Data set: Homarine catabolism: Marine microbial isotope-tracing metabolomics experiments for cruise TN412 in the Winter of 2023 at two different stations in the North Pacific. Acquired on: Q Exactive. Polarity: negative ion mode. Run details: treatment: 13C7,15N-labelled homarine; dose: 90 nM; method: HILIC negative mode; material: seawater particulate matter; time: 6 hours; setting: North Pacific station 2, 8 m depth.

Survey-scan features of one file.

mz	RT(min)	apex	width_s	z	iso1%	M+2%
90.009	15.29	9.6e5	8	-	-	-
121.051	15.29	9.0e5	10	-	-	-
134.035	15.29	8.0e5	8	-	-	-
150.066	15.29	7.1e5	7	-	-	-
124.051	15.29	6.6e5	14	-	-	-
159.067	15.29	6.6e5	16	-	-	-
123.055	15.29	6.5e5	15	-	-	-
171.067	15.29	6.3e5	17	-	-	-
136.939	15.31	3.3e6	30	1	18	-
96.942	15.31	8.4e5	8	-	-	-
152.917	15.32	8.2e5	30	-	-	-
62.996	15.35	5.8e6	471	-	-	-
83.024	15.35	2.9e6	7	-	-	-
91.029	15.35	2.1e6	8	-	-	-
65.013	15.35	1.6e6	38	-	-	-
92.024	15.35	1.4e6	13	-	-	-
122.035	15.35	9.5e5	12	-	-	-
82.040	15.35	7.6e5	16	-	-	-
107.024	15.35	7.5e5	16	-	-	-
90.970	15.50	1.1e6	12	-	-	-
88.987	15.51	7.0e5	13	-	-	-
61.987	15.53	9.3e5	14	-	-	-
61.987	15.83	9.0e5	13	-	-	-
132.983	15.84	5.5e5	27	-	-	-
61.987	16.04	8.9e5	16	-	-	-
94.979	16.16	7.5e5	9	-	-	-
107.035	16.22	2.4e6	76	1	5	-
65.013	16.22	1.5e6	130	-	-	-
122.035	16.22	8.1e5	28	-	-	-
82.029	16.22	7.3e5	23	-	-	-
131.035	16.22	7.2e5	74	1	7	-
90.009	16.24	5.8e5	89	1	5	9
122.035	16.27	5.7e5	5	-	-	-
94.979	16.29	7.2e5	25	-	-	-
122.035	16.39	4.6e5	8	-	-	-
82.029	16.41	4.4e5	5	-	-	-
66.009	16.47	6.6e5	101	-	-	-
82.029	16.47	6.2e5	13	-	-	-
94.979	16.75	7.1e5	12	-	-	-
61.987	16.78	8.3e5	21	-	-	-
61.987	16.87	8.7e5	5	-	-	-
94.979	16.94	6.8e5	7	-	-	-
61.987	16.95	9.0e5	8	-	-	-
82.029	17.03	7.1e5	49	-	-	-
121.051	17.03	5.8e5	38	1	9	-
120.056	17.09	7.6e5	7	-	-	-
122.035	17.09	7.4e5	33	1	6	-
81.045	17.09	5.9e5	10	-	-	-
94.979	17.18	7.1e5	9	-	-	-
120.056	17.22	6.7e5	54	-	-	-
116.928	17.29	1.4e6	58	-	-	-
132.983	17.29	7.3e5	84	-	-	-
76.990	17.42	4.4e5	101	-	-	-
61.987	17.45	8.0e5	4	-	-	-
134.035	17.46	4.9e5	21	-	-	-
61.987	17.49	7.5e5	8	-	-	-
96.959	17.49	4.5e5	52	-	-	-
61.987	17.65	7.2e5	4	-	-	-
94.979	17.68	6.7e5	62	-	-	-
76.987	17.68	4.5e5	9	-	-	-
116.928	17.73	2.3e6	15	-	-	-
82.029	17.80	6.1e5	36	-	-	-
61.987	17.96	7.5e5	8	-	-	-
61.987	18.04	7.2e5	7	-	-	-
112.936	18.07	1.1e6	11	-	-	-
61.987	18.21	6.8e5	14	-	-	-
132.056	18.33	7.3e5	5	-	-	-
132.983	18.41	6.9e5	12	-	-	-
61.987	18.44	7.1e5	7	-	-	-
132.056	18.50	7.3e5	9	-	-	-
61.987	18.53	6.6e5	6	-	-	-
61.987	18.64	6.8e5	8	-	-	-
132.056	18.67	8.6e5	14	-	-	-
132.983	18.74	6.6e5	21	-	-	-
107.036	18.78	7.4e5	8	-	-	-
61.987	18.84	7.2e5	8	-	-	-
116.927	18.84	6.7e5	43	-	-	-
132.056	19.00	8.7e5	15	-	-	-
131.035	19.00	4.9e5	74	-	-	-
61.987	19.05	6.9e5	8	-	-	-
61.987	19.11	6.1e5	4	-	-	-
158.925	19.11	4.8e5	13	-	-	-
238.892	19.12	1.7e6	11	-	-	-
118.941	19.12	6.8e5	11	-	-	-
61.987	19.20	6.1e5	7	-	-	-
65.013	19.25	9.3e5	4	-	-	-
82.029	19.25	5.4e5	68	-	-	-
61.987	19.26	6.0e5	4	-	-	-
61.987	19.39	6.9e5	8	-	-	-
132.983	19.45	6.9e5	17	-	-	-
132.056	19.47	8.8e5	28	-	-	-
65.013	19.48	1.0e6	20	-	-	-
61.987	19.53	7.1e5	15	-	-	-
94.979	19.53	5.5e5	14	-	-	-
132.983	19.59	6.9e5	9	-	-	-
65.013	19.68	9.2e5	28	-	-	-
132.983	19.81	6.3e5	7	-	-	-
61.987	19.84	6.9e5	20	-	-	-
120.056	19.98	4.9e5	64	1	6	-
61.987	20.06	6.8e5	7	-	-	-
61.987	20.23	6.4e5	20	-	-	-
134.035	20.37	4.8e5	44	1	9	-
132.056	20.60	1.1e6	53	-	-	-
82.029	20.60	6.9e5	16	1	5	-
122.035	20.60	6.8e5	39	-	-	-
61.987	20.60	6.7e5	8	-	-	-
136.051	20.60	6.6e5	57	-	-	-
134.035	20.60	5.9e5	52	-	-	-
105.045	20.60	5.9e5	77	-	-	-
121.051	20.60	5.2e5	21	1	6	-
107.024	20.60	4.9e5	25	1	6	-
122.035	20.75	6.7e5	22	-	-	-
120.056	20.75	5.4e5	29	1	10	-
132.983	20.79	6.9e5	14	-	-	-
81.045	20.80	5.6e5	39	1	5	-
61.987	20.82	5.6e5	19	-	-	-
61.987	21.08	5.5e5	9	-	-	-
61.987	21.21	5.8e5	34	-	-	-
107.024	21.31	5.3e5	25	-	-	-
81.045	21.31	5.2e5	18	-	-	-
135.944	21.39	4.7e5	90	-	-	-
122.035	21.42	7.4e5	23	-	-	-
132.983	21.42	6.5e5	14	-	-	-
132.056	21.52	9.6e5	35	-	-	-
82.029	21.52	7.2e5	11	-	-	-
90.009	21.52	5.8e5	22	-	-	-
107.024	21.52	4.6e5	17	-	-	-
82.029	21.59	7.2e5	7	-	-	-
132.983	21.59	6.3e5	15	-	-	-
121.051	21.59	5.3e5	56	-	-	-
76.987	21.67	6.6e5	9	-	-	-
136.051	21.72	7.8e5	60	-	-	-
134.035	21.72	6.5e5	28	-	-	-
105.045	21.72	6.2e5	47	-	-	-
122.035	21.75	7.7e5	16	-	-	-
61.987	21.75	5.7e5	19	-	-	-
132.983	21.87	6.7e5	35	-	-	-
122.035	21.97	7.3e5	5	-	-	-
90.009	22.00	5.0e5	10	-	-	-
122.035	22.01	8.1e5	7	-	-	-
76.987	22.03	6.2e5	5	-	-	-
122.035	22.12	8.4e5	5	-	-	-
90.009	22.14	5.1e5	7	-	-	-
90.009	22.26	5.1e5	9	-	-	-
107.035	22.37	2.6e6	75	-	-	-
132.056	22.37	1.3e6	50	1	9	-
122.035	22.37	9.0e5	13	-	-	-
120.056	22.37	7.7e5	49	-	-	-
105.045	22.37	7.4e5	29	-	-	-
121.051	22.37	5.9e5	95	-	-	-
118.040	22.37	5.8e5	50	1	6	-
107.024	22.37	5.4e5	28	1	6	-
65.013	22.39	1.7e6	72	1	4	-
145.051	22.39	8.6e5	50	1	9	-
76.987	22.39	7.8e5	9	-	-	-
81.045	22.39	7.7e5	46	-	-	-
133.051	22.39	5.1e5	33	-	-	-
124.051	22.39	4.9e5	31	-	-	-
107.043	22.39	4.5e5	38	-	-	-
68.013	22.40	1.5e6	48	-	-	-
82.029	22.40	8.0e5	10	-	-	-
105.045	22.49	7.2e5	7	-	-	-
131.035	22.49	6.6e5	53	1	10	-
90.009	22.49	5.3e5	26	-	-	-
82.040	22.49	5.1e5	55	-	-	-
122.035	22.51	1.1e6	15	-	-	-
132.983	22.51	7.2e5	11	-	-	-
107.024	22.51	6.4e5	14	1	6	-
61.987	22.51	6.1e5	33	-	-	-
130.040	22.51	6.0e5	85	-	-	-
135.944	22.51	5.7e5	77	-	-	-
132.983	22.63	6.2e5	7	-	-	-
105.045	22.63	5.4e5	6	-	-	-
122.035	22.84	7.8e5	7	-	-	-
132.056	22.85	8.0e5	12	-	-	-
122.035	22.90	8.0e5	6	-	-	-
61.987	22.99	1.1e6	7	-	-	-
132.983	22.99	7.5e5	11	-	-	-
95.024	23.02	5.8e5	19	-	-	-
98.024	23.02	4.6e5	18	-	-	-
74.993	23.08	3.4e6	464	-	-	-
132.983	23.13	8.5e5	10	-	-	-
62.996	23.16	3.5e6	6	-	-	-
68.013	23.18	2.5e6	19	-	-	-
65.013	23.18	1.6e6	6	-	-	-
122.035	23.18	1.3e6	22	-	-	-
76.987	23.18	1.2e6	17	-	-	-
132.056	23.18	9.8e5	32	-	-	-
95.024	23.18	8.8e5	29	1	5	-
105.045	23.18	6.8e5	59	-	-	-
76.990	23.18	5.4e5	10	-	-	-
90.009	23.18	5.1e5	20	-	-	-
83.024	23.19	3.8e6	32	-	-	-
82.029	23.19	9.9e5	19	-	-	-
81.045	23.19	6.4e5	59	-	-	-
86.024	23.19	6.0e5	49	-	-	-
107.024	23.21	6.1e5	4	-	-	-
65.013	23.22	1.4e6	5	-	-	-
90.970	23.24	2.0e6	465	-	-	-
76.990	23.35	5.5e5	7	-	-	-
